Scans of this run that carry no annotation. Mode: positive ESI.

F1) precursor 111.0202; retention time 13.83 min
(88.003,52) (97.010,999) (97.086,177) (100.010,229) (100.950,164) (101.012,221) (102.952,86) (106.015,666) (107.012,125) (109.017,381) (109.055,91) (111.021,281)

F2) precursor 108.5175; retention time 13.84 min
(98.953,999)

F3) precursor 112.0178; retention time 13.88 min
(82.938,98) (88.002,341) (89.003,150) (97.011,999) (98.005,450) (98.999,191) (100.013,635) (101.015,144) (102.123,87) (106.001,202) (106.017,583) (107.012,629) (109.021,185) (110.017,260) (112.020,202)

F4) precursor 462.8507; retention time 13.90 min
(82.947,110) (90.976,267) (101.069,149) (139.094,127) (158.929,83) (158.961,530) (184.888,57) (209.915,75) (226.949,999) (227.956,96) (243.914,66) (252.873,57) (256.904,88) (270.871,66) (278.923,83) (284.814,223) (293.176,88) (294.937,61) (300.838,96) (308.899,48) (337.102,88) (369.162,145) (373.203,136) (391.955,101) (394.815,79) (394.892,96) (400.815,83) (414.945,114) (419.028,101) (423.028,158) (428.233,180) (453.322,92) (460.176,75) (460.369,61) (461.196,66)

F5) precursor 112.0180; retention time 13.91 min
(88.003,404) (89.006,80) (97.011,999) (98.008,460) (99.008,116) (100.019,128) (101.075,44) (106.016,571) (107.013,559) (108.011,160) (109.018,647) (110.006,132)

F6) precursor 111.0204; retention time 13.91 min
(82.052,85) (85.046,134) (88.003,432) (89.003,102) (90.003,69) (97.009,999) (98.007,259) (100.017,69) (101.013,69) (106.018,541) (107.010,98) (109.019,187)

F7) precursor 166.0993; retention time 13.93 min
(80.949,40) (83.060,67) (84.043,34) (109.048,75) (123.079,63) (124.084,325) (124.937,73) (125.083,113) (137.097,71) (147.953,50) (148.088,117) (149.078,73) (166.100,999)

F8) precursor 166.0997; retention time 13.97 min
(79.054,86) (80.945,131) (83.061,205) (106.909,61) (107.056,58) (119.956,55) (123.071,101) (124.088,681) (125.069,61) (125.083,67) (126.087,73) (134.037,49) (137.081,49) (143.058,86) (147.091,89) (148.082,195) (149.088,177) (149.923,61) (150.103,92) (166.099,999)

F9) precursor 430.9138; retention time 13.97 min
(90.974,524) (132.987,64) (142.961,74) (148.937,49) (149.080,62) (158.963,146) (172.174,57) (176.112,47) (197.028,42) (203.123,52) (206.970,64) (218.918,45) (226.917,72) (226.952,999) (227.947,72) (256.269,57) (281.108,74) (294.974,49) (296.847,42) (298.980,40) (311.303,47) (317.070,72) (346.767,40) (362.918,121) (365.146,62) (370.953,62) (384.953,59) (387.054,40) (389.975,67) (393.299,42) (410.835,49) (410.928,49) (428.307,47) (429.124,79) (429.284,74) (429.325,104)

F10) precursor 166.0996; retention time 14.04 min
(80.950,156) (83.058,44) (85.074,53) (96.081,49) (97.073,42) (104.949,42) (121.078,36) (124.084,570) (125.070,46) (125.084,61) (137.050,47) (148.090,99) (149.084,59) (149.113,44) (166.099,999)

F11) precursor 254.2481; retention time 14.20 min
(111.120,175) (125.034,95) (174.097,117) (174.117,58) (175.107,113) (184.886,456) (185.122,98) (200.122,58) (211.220,73) (212.237,211) (213.239,164) (214.239,87) (215.138,106) (225.113,58) (254.251,999)

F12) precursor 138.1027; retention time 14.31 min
(80.948,88) (102.012,103) (121.047,66) (138.100,999)

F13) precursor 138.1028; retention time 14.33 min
(95.085,129) (96.078,98) (97.077,90) (110.067,71) (121.072,149) (122.084,102) (138.105,999)

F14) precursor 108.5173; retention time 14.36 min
(98.948,999)

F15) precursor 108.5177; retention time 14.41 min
(107.964,607) (108.054,480) (108.081,999)

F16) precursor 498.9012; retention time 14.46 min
(89.057,46) (90.977,207) (133.086,46) (140.069,103) (158.017,41) (158.963,527) (160.915,46) (176.959,39) (184.866,39) (184.890,57) (208.087,37) (212.124,37) (216.922,37) (226.909,43) (226.952,999) (243.289,36) (247.034,37) (252.874,59) (272.967,46) (273.884,59) (279.196,37) (282.295,45) (328.902,50) (345.027,37) (348.906,59) (362.921,258) (430.923,62) (451.301,52) (459.951,41) (491.252,41) (495.559,84) (495.828,45) (496.319,43) (496.442,41) (496.549,155) (497.291,48)

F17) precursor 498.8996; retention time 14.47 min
(80.949,49) (87.041,98) (90.975,133) (143.004,39) (158.966,434) (184.890,56) (190.883,43) (193.079,51) (194.959,49) (208.910,36) (226.951,999) (227.954,53) (240.269,36) (252.874,43) (259.914,39) (260.139,98) (280.903,39) (298.984,62) (302.210,51) (318.873,56) (362.832,41) (362.926,255) (363.928,49) (371.060,51) (381.011,68) (384.702,39) (428.191,43) (428.934,68) (429.866,53) (430.915,143) (434.836,45) (444.982,43) (450.794,43) (495.533,47) (496.543,92) (497.375,53)

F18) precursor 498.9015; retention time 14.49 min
(80.948,56) (87.045,32) (90.976,80) (140.976,45) (158.966,185) (184.881,56) (218.891,33) (226.952,999) (227.108,33) (227.959,27) (230.041,28) (231.114,35) (243.154,39) (243.805,26) (252.870,32) (261.076,26) (265.017,27) (270.949,28) (270.979,28) (294.939,69) (306.898,26) (328.142,27) (362.896,42) (362.928,189) (363.430,37) (367.953,26) (369.146,36) (370.786,27) (386.970,39) (429.843,32) (430.920,46) (434.945,39) (456.996,28) (495.834,32) (496.548,140) (496.997,30)

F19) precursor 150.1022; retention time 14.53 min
(80.946,192) (109.076,223) (120.055,49) (124.961,66) (150.099,999)

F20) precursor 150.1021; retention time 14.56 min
(116.963,48) (125.079,101) (132.078,51) (133.079,157) (134.074,216) (135.078,67) (150.100,999)

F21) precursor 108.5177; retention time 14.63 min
(86.006,336) (88.007,301) (95.012,551) (97.011,672) (98.015,999) (106.015,938) (107.016,146)

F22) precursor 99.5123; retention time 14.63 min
(87.006,26) (88.004,355) (88.994,30) (89.005,25) (92.945,64) (96.010,36) (97.009,999) (98.007,158)

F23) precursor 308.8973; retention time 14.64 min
(90.973,518) (164.852,301) (164.872,361) (166.870,289) (167.151,289) (168.872,385) (170.891,349) (172.884,289) (180.947,361) (196.885,361) (204.887,301) (218.875,614) (219.864,313) (219.897,301) (223.873,361) (230.871,313) (242.877,915) (244.877,385) (244.910,301) (256.872,301) (262.878,301) (265.861,397) (268.296,373) (268.873,385) (272.895,385) (281.098,313) (283.903,409) (284.881,891) (285.896,999) (286.881,361) (287.883,566) (288.886,505) (290.897,325) (293.906,590) (301.887,301) (306.910,325)

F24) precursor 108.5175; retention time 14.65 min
(77.994,55) (86.008,83) (87.004,888) (88.004,101) (90.952,52) (95.014,48) (96.009,999) (97.009,233) (98.014,977) (99.016,58) (99.951,35) (104.019,84) (105.012,97) (105.999,37) (106.016,86)

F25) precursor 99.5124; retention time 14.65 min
(83.996,20) (87.005,81) (88.004,304) (89.002,112) (92.948,31) (96.010,119) (97.010,999) (98.006,177)

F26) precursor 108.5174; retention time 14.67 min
(78.000,122) (86.008,131) (87.004,989) (89.010,45) (89.952,51) (90.943,35) (95.011,135) (96.009,725) (97.009,252) (97.030,49) (98.014,999) (98.950,33) (99.012,79) (99.949,88) (104.017,100) (105.015,97) (106.011,85)

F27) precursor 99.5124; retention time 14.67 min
(77.998,26) (78.997,31) (87.004,401) (88.005,347) (89.003,61) (90.947,52) (96.010,410) (97.009,999) (98.008,158)

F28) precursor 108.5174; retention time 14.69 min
(78.000,141) (86.006,73) (86.905,38) (87.005,999) (88.004,23) (95.012,167) (96.009,759) (96.986,30) (97.013,41) (98.014,271) (98.957,29) (99.013,86) (99.948,22) (100.017,29) (102.867,21) (105.015,67) (106.011,36)

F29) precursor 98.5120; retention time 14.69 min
(74.938,46) (82.002,82) (84.890,67) (86.011,130) (87.004,999) (88.004,105) (88.948,46) (89.002,48) (91.022,61) (92.994,57) (95.004,71) (96.009,928) (97.010,852)

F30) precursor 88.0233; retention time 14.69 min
(74.934,184) (77.998,296) (86.006,999)

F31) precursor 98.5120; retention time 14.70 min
(78.000,32) (85.009,22) (87.004,999) (88.003,82) (88.023,21) (89.000,34) (90.937,24) (95.012,42) (96.009,996) (97.010,248)

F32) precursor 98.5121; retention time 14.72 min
(77.002,20) (78.000,32) (86.006,58) (87.004,816) (87.999,35) (90.947,46) (96.009,999) (97.011,166)

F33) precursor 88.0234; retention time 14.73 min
(78.001,504) (85.997,198) (86.010,999)

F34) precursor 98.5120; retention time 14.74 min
(77.997,27) (81.044,24) (86.007,70) (87.004,884) (90.948,33) (95.011,101) (96.010,999) (97.010,123)

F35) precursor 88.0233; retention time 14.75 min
(77.998,208) (82.956,180) (86.006,999) (88.024,148)

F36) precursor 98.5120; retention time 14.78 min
(77.999,45) (86.005,86) (87.004,877) (88.006,34) (90.948,81) (95.012,39) (96.009,999)

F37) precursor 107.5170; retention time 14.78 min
(79.940,100) (86.007,999) (95.012,828) (95.035,213) (96.009,821) (98.013,254) (104.015,160) (104.039,165)

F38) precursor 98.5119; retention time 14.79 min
(77.998,67) (86.007,51) (87.004,999) (90.948,72) (95.011,77) (96.009,971) (97.011,45)

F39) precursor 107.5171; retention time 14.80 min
(77.000,126) (86.006,999) (87.004,136) (90.942,66) (94.011,63) (95.012,159) (96.010,139) (96.856,71) (97.886,28) (97.953,55) (98.012,61) (104.016,76)

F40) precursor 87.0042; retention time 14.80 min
(76.990,270) (78.000,432) (85.006,338) (87.005,999)

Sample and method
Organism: Citrus sinensis
Mass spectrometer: maXis 4G
Study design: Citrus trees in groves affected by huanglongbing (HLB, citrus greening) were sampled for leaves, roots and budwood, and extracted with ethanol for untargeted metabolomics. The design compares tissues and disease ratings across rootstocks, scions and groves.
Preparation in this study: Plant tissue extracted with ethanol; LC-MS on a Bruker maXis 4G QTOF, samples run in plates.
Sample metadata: strain: Ruby Red; health: Non-Survivor; hlb disease rating: 1; genotype: rootstock: 897 (Cleo x Flying Dragon Trifoliate); material: Roots
Title: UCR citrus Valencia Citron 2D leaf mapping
